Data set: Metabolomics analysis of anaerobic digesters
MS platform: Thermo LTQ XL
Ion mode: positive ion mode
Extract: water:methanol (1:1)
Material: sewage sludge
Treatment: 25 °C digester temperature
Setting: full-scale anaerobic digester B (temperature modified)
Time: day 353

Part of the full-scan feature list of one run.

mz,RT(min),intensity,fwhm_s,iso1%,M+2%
295.120,0.76,1.3e4,4,-,-
88.075,0.78,2.6e5,4,-,-
502.372,0.78,8.7e4,4,29,-
286.237,0.78,4.9e4,6,-,-
182.153,0.78,4.0e4,4,-,-
396.332,0.78,3.3e4,4,-,-
612.504,0.78,2.2e4,4,-,-
440.322,0.78,2.1e4,5,-,-
614.445,0.78,1.6e4,5,-,-
556.404,0.78,1.5e4,8,-,-
227.164,0.78,1.0e4,4,-,-
598.451,0.78,1.0e4,4,-,-
296.258,0.78,8.9e3,8,-,-
251.185,0.79,3.5e5,4,-,-
482.404,0.79,1.2e5,4,26,-
496.420,0.79,9.8e4,4,20,-
144.982,0.79,7.9e4,6,-,-
316.284,0.79,7.4e4,7,25,-
554.461,0.79,3.5e4,4,-,-
353.268,0.79,1.7e4,5,-,-
672.489,0.79,1.3e4,7,-,-
512.415,0.81,2.5e5,3,-,-
468.389,0.81,2.1e5,4,16,-
556.441,0.81,2.0e5,3,-,-
193.143,0.81,1.6e5,4,-,-
500.378,0.81,1.3e5,3,-,-
309.227,0.81,1.3e5,4,-,-
526.430,0.81,1.2e5,4,-,-
570.456,0.81,1.1e5,3,-,-
295.226,0.81,1.1e5,4,-,-
297.242,0.81,9.7e4,4,-,-
558.419,0.81,9.1e4,3,-,-
287.116,0.81,8.2e4,18,-,-
540.446,0.81,8.2e4,4,-,-
442.337,0.81,7.7e4,3,-,-
491.374,0.81,6.6e4,4,-,-
384.295,0.81,6.6e4,5,-,-
284.222,0.81,6.5e4,3,-,-
732.547,0.81,6.1e4,4,36,-
674.505,0.81,5.4e4,3,-,-
279.232,0.81,5.2e4,4,-,-
325.237,0.81,4.5e4,3,-,-
546.399,0.81,4.3e4,4,-,-
642.514,0.81,4.3e4,3,-,-
590.424,0.81,4.2e4,5,-,-
598.488,0.81,3.8e4,4,-,-
268.097,0.81,3.8e4,5,-,-
237.169,0.81,3.2e4,3,-,-
790.589,0.81,3.0e4,4,-,-
196.169,0.81,2.7e4,4,-,-
115.075,0.81,2.3e4,6,-,-
331.209,0.81,2.3e4,5,-,-
499.369,0.81,1.1e4,4,-,-
286.107,0.81,8.3e3,11,-,-
600.467,0.82,1.4e5,4,-,-
324.070,0.82,6.5e4,5,-,-
114.091,0.82,5.1e4,4,-,-
244.190,0.82,2.6e4,5,-,-
308.096,0.82,2.2e4,6,-,-
389.251,0.82,2.1e4,4,-,-
289.162,0.82,2.0e4,6,-,-
66.150,0.82,1.5e4,5,-,-
301.216,0.82,1.5e4,4,-,-
194.739,0.82,1.4e4,7,-,-
173.092,0.82,1.4e4,4,-,-
267.179,0.82,1.0e4,5,-,-
286.273,0.84,8.2e4,5,-,-
328.320,0.84,3.5e4,3,-,-
302.269,0.84,3.2e4,5,-,-
319.226,0.84,2.5e4,4,-,-
118.086,0.84,2.4e4,14,-,-
246.206,0.84,1.8e4,9,-,-
258.242,0.85,2.5e5,4,-,-
406.202,0.85,2.3e5,6,19,-
165.109,0.85,1.9e4,13,-,-
140.001,0.85,1.5e4,4,-,-
81.044,0.85,1.3e4,10,-,-
166.122,0.85,1.2e4,6,-,-
372.259,0.85,8.3e3,4,-,-
123.091,0.87,1.2e5,5,-,-
326.378,0.87,5.9e4,6,25,-
101.071,0.87,5.3e4,4,-,-
168.960,0.87,8.8e3,9,-,-
316.212,0.88,1.7e4,5,-,-
166.106,0.88,1.1e4,7,-,-
242.284,0.90,1.6e5,7,13,-
304.299,0.90,8.7e4,7,19,-
124.086,0.91,1.8e4,22,-,-
165.113,0.93,1.3e4,8,-,-
358.367,0.94,1.7e4,10,-,-
144.047,0.94,8.3e3,10,-,-
227.175,0.96,9.9e4,10,11,-
302.305,0.97,2.5e4,9,-,-
330.336,0.97,2.5e4,8,22,-
334.294,0.97,1.3e4,7,-,-
83.060,1.00,5.7e4,19,-,-
59.061,1.00,8.2e3,8,-,-
74.096,1.02,6.8e4,61,-,-
408.368,1.02,8.7e3,34,-,-
387.180,1.02,8.5e3,22,-,-
287.116,1.03,2.8e4,11,-,-
715.063,1.05,1.6e5,76,6,-
165.112,1.05,9.0e3,18,-,-
81.987,1.05,8.2e3,13,-,-
712.066,1.08,1.4e4,13,-,-
173.078,1.08,9.9e3,28,-,-
196.067,1.09,9.3e3,41,-,-
482.404,1.12,2.0e4,80,-,-
289.040,1.14,1.2e4,34,-,-
122.096,1.14,1.1e4,26,-,-
713.066,1.15,2.3e5,74,8,-
338.050,1.15,8.1e4,73,-,-
232.043,1.15,1.9e4,36,-,-
243.097,1.15,1.3e4,9,-,-
709.072,1.17,1.0e5,76,-,-
194.069,1.17,1.1e4,28,-,-
393.310,1.17,8.1e3,7,-,-
195.122,1.20,2.1e5,8,-,-
88.063,1.23,1.7e4,9,-,-
59.060,1.24,3.6e5,7,-,-
287.043,1.24,3.7e4,74,-,-
122.096,1.24,9.4e3,5,-,-
502.372,1.26,3.7e4,85,-,-
342.044,1.26,2.6e4,74,-,-
512.414,1.26,1.7e4,16,-,-
658.052,1.26,9.7e3,13,-,-
299.258,1.26,9.2e3,23,-,-
306.263,1.27,2.0e4,68,-,-
127.050,1.27,8.3e3,23,-,-
133.085,1.29,1.6e4,20,-,-
177.043,1.30,2.0e5,35,-,-
179.040,1.30,1.3e5,30,-,-
215.175,1.30,1.0e4,15,-,-
234.040,1.33,1.5e4,12,-,-
721.055,1.33,1.3e4,76,-,-
81.987,1.35,8.0e3,14,-,-
168.122,1.36,3.5e4,26,-,-
707.075,1.36,2.7e4,56,-,-
711.069,1.38,1.9e5,76,-,-
151.096,1.38,8.8e4,25,-,-
719.057,1.38,4.2e4,76,-,-
336.053,1.38,3.5e4,76,-,-
256.263,1.38,1.1e4,30,-,-
71.037,1.38,8.1e3,5,-,-
195.122,1.39,2.9e5,15,8,-
287.116,1.39,1.6e4,43,-,-
105.090,1.39,9.8e3,34,-,-
165.111,1.39,7.9e3,43,-,-
89.059,1.41,1.9e4,11,-,-
64.015,1.44,1.8e5,7,-,-
83.060,1.44,7.0e4,18,-,-
101.071,1.44,1.7e4,12,-,-
660.048,1.44,9.1e3,9,-,-
215.088,1.44,9.0e3,23,-,-
731.998,1.44,8.1e3,46,-,-
79.989,1.46,2.2e5,15,-,-
105.042,1.47,7.8e3,15,-,-
210.133,1.49,4.0e4,32,-,-
496.420,1.49,1.1e4,42,-,-
208.118,1.49,1.1e4,22,-,-
217.104,1.50,3.6e4,35,-,-
89.059,1.50,2.0e4,7,-,-
556.441,1.50,9.7e3,27,-,-
177.111,1.50,8.0e3,16,-,-
340.047,1.52,6.2e4,75,-,-
212.149,1.52,5.1e4,36,-,-
283.049,1.52,3.8e4,46,-,-
141.066,1.52,8.7e3,47,-,-
710.069,1.52,8.7e3,15,-,-
717.060,1.53,9.2e4,75,-,-
175.096,1.53,7.5e4,33,-,-
285.046,1.53,6.6e4,76,-,-
114.091,1.53,1.9e4,12,-,-
716.060,1.53,1.1e4,33,-,-
133.086,1.53,8.0e3,9,-,-
88.063,1.55,1.6e4,14,-,-
101.070,1.55,1.5e4,15,-,-
163.132,1.55,9.5e3,7,-,-
243.170,1.55,8.2e3,36,-,-
82.052,1.55,8.1e3,62,-,-
165.113,1.56,8.7e3,9,-,-
394.352,1.62,1.3e4,12,-,-
243.287,1.65,9.1e3,19,-,-
159.043,1.67,2.4e4,43,-,-
735.992,1.67,7.8e3,41,-,-
79.989,1.68,2.9e5,7,-,-
89.059,1.68,1.6e4,12,-,-
287.114,1.68,1.4e4,14,-,-
380.336,1.68,9.0e3,23,-,-
165.113,1.70,1.0e4,7,-,-
408.367,1.73,7.9e3,22,-,-
60.044,1.76,3.3e5,9,-,-
59.060,1.77,3.7e5,16,-,-
64.015,1.77,2.3e5,20,-,-
590.424,1.77,7.8e3,18,-,-
60.044,1.79,2.3e5,4,-,-
354.284,1.79,1.1e4,11,-,-
257.178,1.80,9.0e3,56,-,-
79.989,1.82,3.1e5,20,-,-
60.044,1.83,2.6e5,5,-,-
81.987,1.83,1.5e4,30,-,-
101.071,1.83,1.4e4,7,-,-
196.067,1.83,1.0e4,13,-,-
88.063,1.86,1.4e4,10,-,-
114.091,1.88,1.1e4,15,-,-
179.040,1.93,1.4e5,41,-,-
181.037,1.94,3.0e4,74,-,-
59.060,1.96,3.1e5,14,-,-
164.109,1.96,1.5e5,42,4,-
88.063,1.96,9.9e3,16,-,-
122.096,1.96,9.1e3,26,-,-
274.280,1.96,9.1e3,11,-,-
356.351,1.96,8.1e3,36,-,-
256.175,1.97,6.7e4,56,-,-
304.299,1.99,2.9e4,32,31,-
438.378,1.99,1.8e4,48,-,-
239.148,2.05,1.4e5,54,10,-
88.063,2.05,9.9e3,18,-,-
124.086,2.06,1.6e4,19,-,-
232.043,2.06,1.6e4,39,-,-
274.267,2.06,1.3e4,17,-,-
285.032,2.06,9.3e3,31,-,-
458.346,2.09,3.9e4,107,-,-
123.092,2.09,2.0e4,8,-,-
276.280,2.09,1.4e4,17,-,-
662.042,2.09,8.8e3,4,-,-
254.159,2.11,4.5e4,47,-,-
219.122,2.11,3.1e4,44,-,-
230.046,2.11,1.5e4,28,-,-
114.091,2.11,1.2e4,12,-,-
266.124,2.11,1.1e4,29,-,-
261.130,2.12,2.5e4,29,-,-
274.280,2.12,1.6e4,12,-,-
274.267,2.12,1.5e4,12,-,-
71.037,2.12,8.7e3,14,-,-
287.029,2.12,8.5e3,10,-,-
305.156,2.14,1.6e4,16,-,-
459.350,2.14,1.5e4,17,-,-
83.060,2.15,2.5e4,29,-,-
259.114,2.15,1.6e4,16,-,-
60.044,2.17,1.9e5,9,-,-
81.044,2.18,1.1e4,28,-,-
128.070,2.20,9.7e3,12,-,-
590.424,2.20,8.6e3,14,-,-
59.060,2.25,1.8e5,4,-,-
136.061,2.26,9.3e4,5,-,-
268.096,2.26,1.0e4,20,-,-
88.075,2.28,1.7e5,13,-,-
118.086,2.28,1.0e4,21,-,-
272.170,2.31,9.7e3,17,-,-
378.321,2.32,9.6e3,70,-,-
64.015,2.34,2.4e5,8,-,-
81.987,2.34,2.0e4,23,-,-
168.065,2.34,8.4e3,37,-,-
60.044,2.37,2.6e5,16,-,-
227.175,2.37,1.2e5,24,-,-
111.066,2.37,1.3e4,22,-,-
503.376,2.37,1.1e4,22,-,-
286.108,2.37,1.0e4,8,-,-
96.921,2.37,8.2e3,13,-,-
285.228,2.37,8.0e3,27,-,-
287.116,2.40,4.4e4,23,-,-
142.016,2.42,4.1e4,18,-,-
79.989,2.45,3.8e5,9,-,-
88.075,2.45,2.4e5,6,2,-
74.096,2.46,5.0e4,52,-,-
252.118,2.46,8.8e3,22,-,-
145.097,2.49,1.2e5,33,-,-
252.113,2.49,2.5e4,23,-,-
252.101,2.49,1.7e4,6,-,-
162.945,2.49,1.0e4,19,-,-
286.118,2.51,1.4e4,6,-,-
136.061,2.52,2.8e5,14,-,-
253.112,2.52,2.1e5,32,4,-
252.103,2.52,2.4e4,13,-,-
60.044,2.54,2.6e5,7,-,-
114.091,2.54,9.7e3,13,-,-
79.989,2.55,3.7e5,6,-,-
112.895,2.55,7.8e3,7,-,-
228.178,2.57,1.3e4,28,-,-
136.061,2.58,3.2e5,4,-,-
79.989,2.60,3.8e5,4,-,-
69.044,2.60,3.4e4,10,-,-
252.103,2.62,2.3e4,16,-,-
300.289,2.62,1.0e4,25,-,-
79.989,2.63,3.4e5,4,-,-
128.070,2.63,2.7e4,30,-,-
130.086,2.63,1.1e4,15,-,-
64.015,2.66,2.4e5,10,-,-
252.098,2.66,9.7e3,23,-,-
300.201,2.68,7.7e4,79,-,-
88.075,2.69,2.4e5,15,2,-
283.174,2.69,2.8e4,57,-,-
114.091,2.71,1.3e4,14,-,-
148.096,2.72,4.4e4,35,-,-
252.115,2.72,2.1e4,29,-,-
207.159,2.72,1.1e4,50,-,-
537.214,2.72,8.2e3,16,-,-
136.061,2.74,3.8e5,12,-,-
60.044,2.76,2.7e5,4,-,-
301.205,2.76,8.7e3,20,-,-
88.075,2.77,2.6e5,9,-,-
64.015,2.79,3.6e5,18,-,-
59.060,2.79,2.2e5,11,-,-
105.042,2.79,8.6e3,19,-,-
137.042,2.82,1.0e4,9,-,-
553.209,2.82,8.2e3,22,-,-
269.100,2.83,2.2e4,35,-,-
321.131,2.83,1.0e4,20,-,-
165.113,2.88,8.7e3,12,-,-
496.420,2.91,8.1e3,13,-,-
199.038,2.93,1.1e4,21,-,-
181.027,2.94,1.2e4,33,-,-
88.075,2.97,2.5e5,6,-,-
268.108,2.97,2.1e4,37,-,-
286.118,2.97,1.5e4,7,-,-
270.107,2.97,1.0e4,38,-,-
268.097,3.00,2.0e4,16,-,-
274.267,3.00,1.3e4,15,-,-
274.279,3.00,1.1e4,40,-,-
252.102,3.00,1.1e4,18,-,-
291.272,3.00,1.1e4,59,-,-
96.921,3.00,1.0e4,6,-,-
224.114,3.00,9.3e3,39,-,-
136.061,3.02,3.9e5,7,-,-
88.075,3.02,2.9e5,6,-,-
69.044,3.03,1.6e5,20,-,-
179.972,3.03,1.6e4,10,-,-
272.100,3.03,9.6e3,29,-,-
179.040,3.05,9.2e3,17,-,-
64.015,3.06,3.3e5,6,-,-
88.075,3.08,2.9e5,5,2,-
69.044,3.08,1.7e5,6,-,-
137.043,3.08,1.7e4,8,-,-
200.902,3.08,1.3e4,62,-,-
112.895,3.10,9.1e3,15,-,-
59.060,3.11,2.0e5,7,-,-
81.987,3.11,2.4e4,33,-,-
231.170,3.11,1.8e4,39,-,-
252.104,3.11,1.0e4,10,-,-
60.044,3.13,2.7e5,7,-,-
118.086,3.14,1.3e4,25,-,-
114.091,3.14,1.2e4,8,-,-
137.043,3.16,2.0e4,5,-,-
175.001,3.16,1.3e4,30,-,-
138.049,3.17,3.9e4,43,-,-
139.050,3.17,9.5e3,34,-,-
59.060,3.19,2.1e5,13,-,-
142.016,3.19,5.6e4,146,-,-
274.267,3.19,1.3e4,14,-,-
217.154,3.19,9.0e3,17,-,-
157.993,3.19,8.0e3,28,-,-
286.106,3.19,7.9e3,33,-,-
88.075,3.20,2.9e5,8,-,-
69.044,3.20,1.8e5,7,-,-
138.042,3.20,9.6e3,30,-,-
64.015,3.22,3.1e5,15,-,-
152.959,3.22,1.6e4,4,-,-
168.933,3.22,9.4e3,7,-,-
296.185,3.22,8.8e3,22,-,-
80.947,3.22,7.8e3,5,-,-
83.060,3.25,2.6e4,37,-,-
60.044,3.27,2.6e5,6,2,-
287.116,3.27,6.1e4,51,-,-
438.380,3.27,8.3e3,7,-,-
114.091,3.28,1.3e4,22,-,-
105.042,3.28,9.8e3,17,-,-
553.209,3.28,9.7e3,13,-,-
291.048,3.28,8.9e3,28,-,-
69.044,3.33,1.9e5,12,-,-
144.982,3.37,9.5e4,67,-,-
171.149,3.37,5.2e4,20,-,-
358.368,3.37,8.1e3,28,-,-
60.044,3.39,3.3e5,10,-,-
88.075,3.41,3.2e5,19,3,-
163.017,3.41,2.3e4,37,-,-
711.071,3.42,8.7e3,8,-,-
253.093,3.45,1.8e4,50,-,-
328.321,3.45,1.2e4,19,-,-
286.107,3.45,9.8e3,28,-,-
60.044,3.47,3.2e5,5,-,-
64.015,3.47,3.2e5,6,-,-
81.987,3.47,2.4e4,32,-,-
182.948,3.47,1.3e4,9,-,-
198.922,3.48,8.5e3,29,-,-
111.066,3.50,3.6e4,73,-,-
203.139,3.51,1.2e4,20,-,-
141.032,3.51,1.0e4,4,-,-
59.060,3.53,2.1e5,12,-,-
64.015,3.55,3.8e5,5,-,-
60.044,3.55,3.3e5,7,-,-
69.044,3.55,2.1e5,11,-,-
96.921,3.55,1.0e4,21,-,-
165.113,3.55,8.5e3,7,-,-
88.075,3.56,3.1e5,10,-,-
124.086,3.56,1.2e4,79,-,-
274.266,3.56,1.0e4,15,-,-
114.091,3.59,1.0e4,21,-,-
274.279,3.61,1.3e4,17,-,-
101.071,3.62,4.8e4,44,-,-
